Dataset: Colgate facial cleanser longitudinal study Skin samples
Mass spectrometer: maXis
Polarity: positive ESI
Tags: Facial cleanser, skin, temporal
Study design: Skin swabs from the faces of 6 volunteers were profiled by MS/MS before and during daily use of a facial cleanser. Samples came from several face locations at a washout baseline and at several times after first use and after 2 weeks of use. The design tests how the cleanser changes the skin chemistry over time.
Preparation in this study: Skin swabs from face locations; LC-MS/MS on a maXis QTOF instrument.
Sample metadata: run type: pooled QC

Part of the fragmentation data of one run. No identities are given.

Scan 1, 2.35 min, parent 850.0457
{850.051, 38}
{809.010, 18}
{807.998, 100}
{695.986, 8}
{675.984, 11}
{543.950, 12}
{523.956, 4}
{481.012, 4}
{433.952, 7}
{359.949, 6}
{339.937, 5}
{328.971, 6}
{319.939, 4}
{299.930, 4}
{287.998, 4}
{248.917, 5}
{247.008, 4}
{227.932, 4}

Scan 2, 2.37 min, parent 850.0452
{850.054, 34}
{810.002, 7}
{808.985, 14}
{808.000, 100}
{695.989, 6}
{676.977, 7}
{675.986, 11}
{564.966, 4}
{543.959, 4}
{471.962, 7}
{339.219, 6}
{319.933, 6}
{315.975, 4}
{299.927, 4}
{289.943, 3}
{245.943, 7}
{228.910, 5}
{221.946, 5}

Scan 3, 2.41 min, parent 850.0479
{850.044, 35}
{809.011, 16}
{807.996, 100}
{695.986, 5}
{675.997, 9}
{563.972, 11}
{543.984, 6}
{543.951, 6}
{507.532, 4}
{431.940, 6}
{344.939, 4}
{340.922, 6}
{309.973, 4}
{297.931, 4}
{289.946, 6}
{236.960, 5}
{234.968, 4}
{227.927, 4}

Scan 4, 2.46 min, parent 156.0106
{156.009, 100}
{139.073, 15}
{120.058, 14}
{108.046, 32}
{92.049, 44}

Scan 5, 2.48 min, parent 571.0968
{343.104, 1}
{342.096, 1}
{319.085, 1}
{311.024, 2}
{303.070, 6}
{302.078, 17}
{301.073, 100}
{294.013, 3}
{293.015, 17}
{279.093, 1}
{226.031, 1}
{156.006, 1}

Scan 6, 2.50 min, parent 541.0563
{274.028, 1}
{273.030, 8}
{272.032, 17}
{271.032, 100}
{186.989, 2}
{156.012, 16}
{108.047, 3}
{92.052, 2}

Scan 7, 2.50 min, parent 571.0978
{534.085, 3}
{435.022, 5}
{313.151, 4}
{312.204, 5}
{303.152, 4}
{303.077, 7}
{302.075, 16}
{301.231, 3}
{301.148, 5}
{301.072, 100}
{299.108, 4}
{295.012, 3}
{294.019, 6}
{293.013, 32}
{291.196, 5}
{271.036, 3}
{234.926, 3}
{198.059, 5}

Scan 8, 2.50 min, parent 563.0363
{523.341, 2}
{521.345, 1}
{344.998, 1}
{332.724, 2}
{330.209, 3}
{313.226, 2}
{311.026, 4}
{295.011, 10}
{294.015, 11}
{293.925, 3}
{293.015, 100}
{291.224, 2}
{288.886, 2}
{283.225, 2}
{240.091, 3}
{177.978, 3}

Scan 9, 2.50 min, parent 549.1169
{509.434, 26}
{450.115, 28}
{341.933, 25}
{328.968, 24}
{311.195, 23}
{293.184, 33}
{293.011, 38}
{291.939, 24}
{282.181, 24}
{281.085, 35}
{280.102, 28}
{279.089, 100}
{259.929, 43}
{245.944, 27}
{213.119, 34}
{204.045, 44}
{184.949, 43}
{181.035, 38}

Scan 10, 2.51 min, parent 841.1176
{839.479, 11}
{799.059, 8}
{706.950, 12}
{671.147, 19}
{616.953, 5}
{601.225, 16}
{571.118, 12}
{570.883, 12}
{563.048, 8}
{534.244, 16}
{507.197, 5}
{394.056, 9}
{323.057, 14}
{311.994, 11}
{303.072, 10}
{302.084, 15}
{301.073, 100}
{293.014, 24}

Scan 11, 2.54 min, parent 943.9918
{943.989, 100}
{903.025, 5}
{853.314, 4}
{778.352, 6}
{719.454, 5}
{696.910, 3}
{627.324, 3}
{612.742, 5}
{610.923, 8}
{531.020, 7}
{510.759, 3}
{465.255, 7}
{269.184, 9}
{147.097, 3}

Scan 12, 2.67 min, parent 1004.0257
{945.001, 34}
{943.997, 100}
{943.897, 7}
{922.019, 7}
{910.958, 14}
{845.037, 10}
{766.909, 11}
{708.735, 13}
{668.061, 8}
{579.053, 11}
{552.787, 9}
{551.663, 8}
{531.919, 8}
{355.187, 8}
{342.796, 9}
{309.134, 7}
{299.018, 9}
{213.079, 13}

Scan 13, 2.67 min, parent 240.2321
{240.236, 100}
{236.083, 18}
{223.102, 21}
{223.073, 26}
{97.066, 30}

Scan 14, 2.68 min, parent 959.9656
{959.970, 100}
{957.984, 34}
{943.972, 17}
{941.489, 20}
{799.808, 19}
{713.952, 17}
{669.594, 22}
{601.956, 19}
{578.716, 17}
{565.978, 16}
{520.683, 17}
{487.279, 16}
{450.147, 22}
{356.959, 27}
{344.225, 25}
{342.942, 16}
{271.877, 22}
{262.995, 31}

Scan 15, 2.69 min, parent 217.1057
{217.106, 100}
{189.113, 10}

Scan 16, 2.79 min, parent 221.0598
{221.058, 100}
{186.092, 15}
{109.102, 8}

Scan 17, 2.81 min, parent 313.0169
{313.017, 100}
{311.254, 13}
{311.120, 12}
{311.088, 10}
{311.032, 10}
{293.208, 14}
{289.895, 8}
{287.137, 15}
{264.896, 9}
{253.256, 17}
{226.074, 10}
{213.114, 13}
{184.007, 45}
{183.025, 15}
{149.059, 34}
{119.089, 20}
{97.101, 10}
{97.062, 14}

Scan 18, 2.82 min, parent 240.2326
{240.231, 100}
{225.150, 9}
{223.172, 12}
{223.106, 20}
{221.119, 21}
{195.119, 14}
{192.979, 16}
{165.124, 7}
{123.115, 16}
{95.086, 17}
{81.071, 28}

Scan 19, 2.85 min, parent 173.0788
{173.078, 100}
{150.014, 8}
{119.037, 21}

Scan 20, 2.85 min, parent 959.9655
{959.965, 100}
{958.076, 15}
{958.000, 75}
{850.051, 11}
{825.957, 12}
{720.115, 19}
{702.898, 19}
{694.903, 14}
{657.964, 19}
{625.165, 16}
{565.131, 13}
{451.133, 18}
{437.202, 29}
{420.359, 25}
{404.491, 21}
{363.971, 31}
{258.966, 12}
{129.056, 20}

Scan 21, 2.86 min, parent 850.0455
{850.051, 44}
{809.998, 4}
{808.999, 19}
{808.007, 100}
{676.975, 7}
{676.000, 9}
{675.979, 10}
{655.981, 5}
{584.994, 4}
{583.996, 4}
{563.961, 5}
{543.962, 10}
{451.956, 4}
{339.945, 5}
{299.925, 4}
{261.970, 3}
{248.914, 8}
{156.962, 3}

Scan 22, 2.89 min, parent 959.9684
{959.975, 100}
{958.001, 58}
{947.123, 9}
{901.976, 13}
{741.100, 7}
{719.900, 10}
{713.951, 9}
{660.155, 7}
{632.943, 9}
{630.792, 12}
{629.078, 7}
{593.436, 17}
{557.678, 16}
{545.953, 15}
{442.486, 25}
{330.839, 12}
{292.128, 11}
{211.968, 17}

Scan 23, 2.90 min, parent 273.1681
{273.167, 100}
{271.062, 14}
{258.213, 9}
{254.210, 10}
{227.959, 17}
{214.212, 24}
{187.220, 6}
{181.161, 18}
{139.070, 15}
{111.043, 11}
{91.036, 13}

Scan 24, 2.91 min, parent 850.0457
{850.047, 32}
{809.003, 31}
{808.003, 100}
{790.013, 6}
{675.979, 15}
{563.964, 10}
{543.957, 6}
{523.963, 4}
{473.919, 5}
{451.957, 8}
{359.946, 5}
{333.952, 5}
{249.898, 7}
{236.954, 6}
{232.917, 5}
{227.930, 5}
{175.992, 11}
{107.966, 5}

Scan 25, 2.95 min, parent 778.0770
{776.340, 8}
{736.032, 14}
{693.993, 100}
{581.958, 8}
{562.978, 9}
{561.992, 7}
{500.019, 15}
{469.966, 11}
{463.776, 8}
{451.932, 9}
{409.935, 7}
{352.832, 11}
{304.070, 16}
{297.928, 14}
{259.038, 15}
{256.956, 10}
{245.008, 9}
{234.963, 10}

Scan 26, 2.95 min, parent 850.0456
{850.042, 30}
{809.032, 9}
{808.000, 100}
{675.980, 19}
{656.972, 4}
{655.972, 10}
{583.976, 7}
{563.977, 5}
{543.961, 9}
{432.953, 3}
{431.947, 6}
{359.943, 3}
{299.930, 4}
{297.930, 3}
{288.917, 4}
{237.940, 3}
{230.933, 3}
{227.934, 4}

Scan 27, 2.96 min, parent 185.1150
{185.116, 100}
{163.111, 9}
{146.958, 11}
{107.086, 20}

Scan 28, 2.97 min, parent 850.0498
{850.054, 21}
{809.005, 13}
{808.004, 100}
{676.977, 3}
{675.969, 7}
{616.841, 3}
{543.963, 3}
{501.019, 3}
{471.962, 3}
{451.955, 3}
{449.964, 5}
{411.956, 3}
{360.941, 3}
{339.930, 3}
{299.917, 3}
{248.923, 3}
{237.939, 3}
{175.982, 3}

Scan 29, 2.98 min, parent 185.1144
{185.114, 100}
{181.131, 16}
{163.117, 19}
{153.961, 16}
{131.978, 36}

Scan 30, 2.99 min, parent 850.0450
{850.044, 34}
{809.985, 6}
{809.003, 21}
{808.001, 100}
{696.002, 4}
{676.982, 6}
{675.981, 20}
{563.974, 6}
{543.969, 8}
{532.959, 5}
{451.965, 6}
{431.955, 5}
{338.929, 4}
{319.929, 5}
{299.933, 6}
{247.936, 6}
{246.926, 7}
{230.933, 4}

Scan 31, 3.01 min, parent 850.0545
{850.048, 35}
{809.989, 4}
{809.001, 13}
{808.001, 100}
{738.718, 4}
{675.982, 7}
{584.969, 5}
{563.966, 8}
{543.971, 4}
{511.933, 3}
{469.956, 4}
{431.978, 3}
{317.935, 7}
{316.996, 4}
{299.925, 8}
{293.183, 3}
{236.959, 4}
{200.964, 3}

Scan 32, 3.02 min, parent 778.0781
{778.084, 37}
{736.056, 20}
{736.023, 17}
{734.395, 17}
{695.000, 15}
{693.995, 100}
{541.996, 13}
{522.366, 18}
{468.952, 12}
{329.188, 13}
{325.997, 17}
{318.954, 12}
{305.251, 14}
{267.054, 16}
{235.983, 13}
{225.931, 13}
{165.941, 16}
{143.978, 16}

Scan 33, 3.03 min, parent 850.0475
{850.043, 38}
{809.994, 4}
{808.997, 17}
{807.999, 100}
{711.924, 3}
{675.983, 15}
{655.961, 9}
{563.964, 9}
{472.922, 4}
{467.210, 3}
{451.948, 4}
{431.947, 10}
{319.932, 3}
{247.929, 5}
{245.933, 4}
{236.957, 8}
{229.937, 4}
{182.971, 5}

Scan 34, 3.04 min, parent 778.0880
{778.088, 41}
{737.075, 11}
{695.007, 15}
{694.966, 8}
{693.989, 100}
{561.965, 21}
{521.789, 10}
{517.093, 14}
{449.948, 8}
{410.918, 14}
{405.078, 11}
{355.962, 11}
{335.923, 9}
{307.189, 8}
{297.927, 12}
{275.988, 14}
{248.921, 9}
{244.926, 16}

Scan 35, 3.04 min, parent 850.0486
{850.043, 38}
{809.006, 16}
{807.999, 100}
{747.933, 3}
{694.005, 3}
{675.992, 9}
{583.972, 5}
{564.960, 3}
{563.967, 5}
{561.977, 5}
{543.962, 5}
{432.952, 5}
{327.982, 4}
{319.943, 3}
{279.948, 3}
{248.918, 3}
{238.943, 3}
{228.920, 3}

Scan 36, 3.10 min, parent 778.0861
{778.075, 55}
{756.312, 10}
{736.081, 15}
{736.031, 22}
{694.003, 100}
{693.375, 12}
{561.968, 14}
{546.902, 11}
{508.057, 10}
{497.109, 17}
{449.954, 24}
{429.946, 11}
{423.070, 12}
{410.946, 16}
{409.964, 16}
{409.936, 18}
{297.932, 25}
{248.915, 12}

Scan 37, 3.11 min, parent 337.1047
{337.109, 100}
{335.070, 5}
{335.028, 3}
{313.179, 7}
{313.144, 7}
{311.198, 7}
{308.120, 4}
{301.138, 9}
{279.164, 5}
{244.028, 8}
{87.042, 9}

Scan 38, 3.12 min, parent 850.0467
{850.051, 28}
{809.005, 21}
{808.005, 100}
{675.992, 10}
{655.970, 5}
{563.970, 9}
{543.968, 8}
{523.954, 5}
{468.939, 4}
{355.954, 5}
{345.926, 4}
{320.921, 6}
{319.926, 7}
{288.001, 4}
{248.918, 5}
{246.929, 5}
{237.975, 5}
{228.912, 7}

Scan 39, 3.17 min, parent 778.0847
{778.089, 29}
{736.060, 11}
{736.023, 13}
{695.028, 11}
{693.997, 100}
{523.108, 15}
{493.981, 12}
{488.894, 13}
{468.056, 15}
{429.956, 17}
{389.932, 16}
{348.979, 12}
{334.206, 9}
{327.191, 15}
{317.931, 14}
{307.973, 11}
{244.941, 9}
{227.930, 15}

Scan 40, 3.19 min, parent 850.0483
{850.048, 36}
{809.007, 20}
{808.005, 100}
{695.981, 4}
{693.994, 4}
{675.981, 12}
{583.980, 8}
{563.958, 4}
{543.969, 4}
{436.947, 4}
{431.952, 5}
{319.941, 5}
{297.945, 4}
{257.944, 4}
{245.937, 4}
{236.964, 4}
{232.924, 4}
{213.971, 4}

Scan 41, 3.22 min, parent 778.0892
{736.029, 18}
{705.246, 14}
{696.023, 24}
{693.990, 100}
{628.912, 21}
{561.981, 42}
{542.830, 14}
{520.049, 15}
{432.926, 14}
{429.964, 23}
{387.990, 18}
{376.864, 14}
{356.958, 16}
{342.099, 17}
{317.932, 18}
{311.180, 17}
{298.182, 20}
{297.928, 15}

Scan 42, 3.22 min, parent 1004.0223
{945.978, 13}
{944.982, 22}
{943.987, 100}
{928.050, 5}
{922.019, 7}
{892.917, 6}
{871.493, 6}
{771.063, 5}
{735.204, 5}
{729.088, 7}
{707.107, 9}
{688.470, 6}
{670.873, 4}
{463.205, 7}
{444.885, 4}
{298.006, 6}
{228.085, 5}
{153.053, 7}

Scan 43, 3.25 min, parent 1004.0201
{945.001, 19}
{943.986, 100}
{921.976, 5}
{901.996, 5}
{881.989, 6}
{858.728, 4}
{798.101, 6}
{713.145, 4}
{693.306, 6}
{657.717, 3}
{656.755, 4}
{545.914, 6}
{514.771, 7}
{512.810, 6}
{454.194, 6}
{362.871, 7}
{256.816, 5}
{237.104, 7}

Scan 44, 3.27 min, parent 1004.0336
{945.992, 8}
{945.041, 14}
{944.984, 9}
{943.992, 100}
{943.684, 11}
{788.706, 7}
{720.098, 8}
{684.122, 8}
{672.988, 9}
{661.812, 13}
{584.968, 14}
{541.026, 11}
{538.997, 9}
{538.937, 5}
{497.172, 9}
{478.820, 5}
{431.939, 8}
{229.063, 13}

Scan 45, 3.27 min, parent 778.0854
{778.091, 47}
{736.043, 15}
{694.987, 11}
{693.985, 100}
{547.524, 11}
{461.000, 15}
{431.079, 11}
{381.954, 10}
{371.985, 9}
{355.943, 10}
{319.940, 13}
{297.938, 12}
{283.048, 9}
{271.922, 11}
{243.944, 18}
{241.916, 12}
{235.994, 18}
{182.971, 11}

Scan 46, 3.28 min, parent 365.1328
{365.135, 100}
{363.176, 13}
{361.981, 9}
{360.242, 12}
{342.165, 14}
{331.036, 17}
{326.005, 5}
{311.119, 9}
{305.249, 3}
{302.035, 10}
{301.139, 13}
{268.067, 20}
{243.099, 12}
{181.082, 11}
{166.049, 10}
{163.139, 10}

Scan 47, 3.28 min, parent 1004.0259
{945.992, 7}
{945.007, 24}
{944.964, 11}
{943.997, 100}
{943.898, 6}
{922.029, 8}
{795.081, 5}
{609.521, 8}
{589.010, 5}
{554.198, 4}
{549.157, 5}
{544.987, 10}
{467.211, 8}
{447.321, 8}
{409.069, 5}
{396.976, 10}
{173.076, 6}
{112.035, 6}

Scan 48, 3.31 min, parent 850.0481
{850.055, 37}
{810.012, 3}
{809.007, 15}
{808.006, 100}
{677.005, 3}
{675.980, 10}
{583.969, 5}
{563.971, 4}
{543.966, 10}
{471.957, 3}
{409.961, 3}
{359.945, 4}
{319.933, 10}
{298.913, 3}
{297.937, 4}
{248.919, 3}
{247.016, 3}
{111.970, 3}

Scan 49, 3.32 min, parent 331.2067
{329.258, 45}
{329.192, 37}
{251.082, 17}
{149.062, 100}

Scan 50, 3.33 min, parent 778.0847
{737.073, 24}
{736.058, 26}
{694.991, 24}
{694.177, 18}
{693.997, 100}
{447.175, 23}
{439.975, 18}
{397.125, 17}
{362.062, 22}
{340.922, 21}
{339.941, 30}
{338.954, 19}
{306.826, 21}
{297.938, 17}
{276.097, 22}
{264.949, 20}
{246.914, 29}
{211.900, 22}

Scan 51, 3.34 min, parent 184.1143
{184.116, 100}
{177.981, 12}
{170.061, 22}
{165.179, 5}
{165.145, 10}
{161.103, 35}
{154.066, 25}
{153.020, 20}
{147.110, 6}
{121.102, 25}
{113.969, 18}

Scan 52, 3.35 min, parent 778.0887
{778.093, 39}
{737.026, 10}
{736.042, 23}
{694.981, 13}
{693.993, 100}
{606.932, 11}
{561.971, 31}
{531.755, 16}
{488.011, 10}
{469.969, 13}
{447.957, 10}
{442.190, 12}
{369.943, 16}
{338.946, 10}
{317.940, 16}
{262.938, 10}
{247.919, 16}
{245.931, 12}

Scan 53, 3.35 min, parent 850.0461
{850.043, 26}
{810.004, 7}
{809.005, 26}
{807.999, 100}
{695.990, 3}
{675.979, 15}
{655.971, 6}
{635.962, 3}
{583.967, 5}
{543.948, 5}
{523.945, 3}
{471.949, 5}
{325.922, 4}
{319.941, 7}
{317.944, 7}
{248.913, 6}
{228.910, 4}
{226.914, 3}

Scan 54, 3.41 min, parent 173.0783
{173.076, 100}
{167.949, 17}
{160.820, 5}
{150.013, 18}
{137.094, 14}
{131.928, 18}

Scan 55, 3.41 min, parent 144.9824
{144.980, 100}
{121.967, 63}
{98.987, 15}
{97.989, 8}

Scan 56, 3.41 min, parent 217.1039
{217.105, 100}
{170.001, 24}

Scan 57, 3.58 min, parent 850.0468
{850.048, 35}
{809.991, 8}
{809.009, 21}
{808.006, 100}
{676.997, 5}
{676.966, 5}
{675.968, 14}
{583.973, 7}
{523.964, 7}
{451.945, 6}
{431.956, 7}
{340.946, 7}
{299.929, 7}
{254.976, 8}
{248.916, 6}
{247.928, 5}
{245.958, 5}
{243.941, 5}

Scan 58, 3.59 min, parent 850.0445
{850.049, 24}
{809.984, 5}
{809.008, 10}
{807.998, 100}
{694.005, 7}
{675.995, 16}
{655.963, 6}
{583.971, 6}
{563.972, 9}
{543.962, 9}
{339.936, 5}
{320.927, 4}
{319.933, 5}
{307.990, 5}
{297.946, 7}
{291.939, 5}
{248.915, 5}
{245.936, 6}

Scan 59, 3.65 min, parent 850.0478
{850.047, 36}
{810.998, 4}
{810.025, 6}
{809.004, 18}
{807.998, 100}
{675.978, 7}
{563.986, 6}
{543.964, 8}
{536.954, 5}
{359.944, 7}
{337.938, 7}
{319.937, 4}
{299.932, 11}
{276.972, 5}
{248.912, 6}
{236.962, 5}
{228.909, 4}
{152.995, 4}

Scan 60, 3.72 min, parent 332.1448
{311.177, 16}
{294.996, 15}
{247.027, 13}
{235.179, 16}
{229.075, 23}
{193.035, 4}
{149.061, 100}
{105.035, 12}

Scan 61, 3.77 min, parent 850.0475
{850.044, 40}
{808.999, 27}
{807.996, 100}
{675.983, 26}
{655.964, 6}
{635.968, 5}
{576.700, 5}
{543.962, 12}
{451.947, 15}
{431.943, 6}
{411.938, 5}
{370.972, 6}
{313.937, 5}
{299.934, 7}
{279.956, 5}
{247.932, 6}
{246.929, 7}
{234.995, 6}

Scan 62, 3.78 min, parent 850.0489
{850.048, 49}
{809.006, 18}
{807.999, 100}
{676.996, 3}
{675.978, 17}
{583.215, 3}
{563.961, 5}
{472.939, 3}
{451.956, 4}
{431.941, 4}
{359.948, 6}
{328.971, 3}
{267.013, 3}
{248.914, 4}
{247.934, 5}
{236.962, 3}
{227.924, 4}
{210.079, 4}

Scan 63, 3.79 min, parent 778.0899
{737.033, 24}
{736.033, 32}
{695.011, 14}
{694.100, 18}
{693.992, 100}
{670.853, 22}
{541.991, 24}
{515.181, 14}
{490.990, 15}
{463.019, 15}
{449.966, 24}
{442.998, 19}
{333.989, 14}
{315.946, 14}
{265.004, 14}
{228.924, 17}
{218.954, 14}
{216.952, 13}

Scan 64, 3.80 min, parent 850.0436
{850.053, 45}
{808.998, 21}
{808.004, 100}
{695.979, 5}
{675.982, 5}
{583.984, 3}
{563.984, 6}
{561.969, 3}
{543.965, 4}
{523.974, 3}
{485.066, 3}
{411.926, 3}
{409.948, 3}
{359.944, 4}
{348.979, 4}
{299.930, 3}
{284.037, 3}
{236.958, 5}

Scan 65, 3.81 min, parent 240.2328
{240.235, 100}
{220.990, 12}
{181.125, 26}
{181.079, 15}
{180.029, 18}
{173.026, 28}
{125.096, 15}
{115.077, 20}
{109.098, 35}

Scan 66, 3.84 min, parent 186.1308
{186.133, 89}
{182.127, 36}
{181.134, 22}
{180.109, 23}
{170.065, 20}
{169.083, 16}
{164.118, 19}
{163.114, 100}
{145.106, 38}
{99.061, 37}
{75.024, 21}

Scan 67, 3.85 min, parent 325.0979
{325.099, 100}
{323.261, 11}
{299.178, 9}
{297.164, 12}
{285.285, 9}
{284.049, 6}
{283.257, 5}
{281.142, 23}
{279.230, 11}
{277.100, 17}
{230.965, 8}
{229.950, 13}
{204.983, 11}
{170.092, 15}
{156.009, 14}
{97.101, 15}

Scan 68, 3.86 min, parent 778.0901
{737.046, 17}
{736.032, 9}
{693.994, 100}
{589.000, 9}
{555.379, 17}
{541.981, 13}
{506.928, 16}
{485.979, 18}
{471.972, 11}
{449.953, 21}
{435.219, 12}
{429.967, 16}
{375.079, 16}
{344.822, 14}
{317.942, 17}
{287.968, 9}
{247.862, 17}
{247.010, 13}

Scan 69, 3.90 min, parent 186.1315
{186.132, 94}
{181.950, 19}
{181.125, 14}
{163.115, 100}
{161.093, 5}
{145.102, 12}
{127.098, 23}

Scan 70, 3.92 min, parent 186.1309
{186.129, 51}
{182.838, 3}
{181.124, 50}
{171.059, 15}
{163.114, 100}
{112.123, 10}

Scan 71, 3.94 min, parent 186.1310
{186.134, 100}
{182.124, 16}
{181.130, 35}
{170.057, 13}
{165.112, 22}
{163.114, 69}
{161.970, 18}
{153.055, 12}
{128.101, 14}
{95.018, 21}

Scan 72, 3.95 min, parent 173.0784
{173.077, 100}
{168.962, 10}
{149.921, 10}

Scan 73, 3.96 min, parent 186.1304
{186.131, 45}
{181.123, 29}
{164.117, 22}
{163.115, 100}
{144.988, 15}
{127.093, 13}
{99.062, 5}
{95.017, 26}

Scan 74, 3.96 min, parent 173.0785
{150.022, 30}
{131.933, 100}
{130.937, 100}
{90.906, 56}
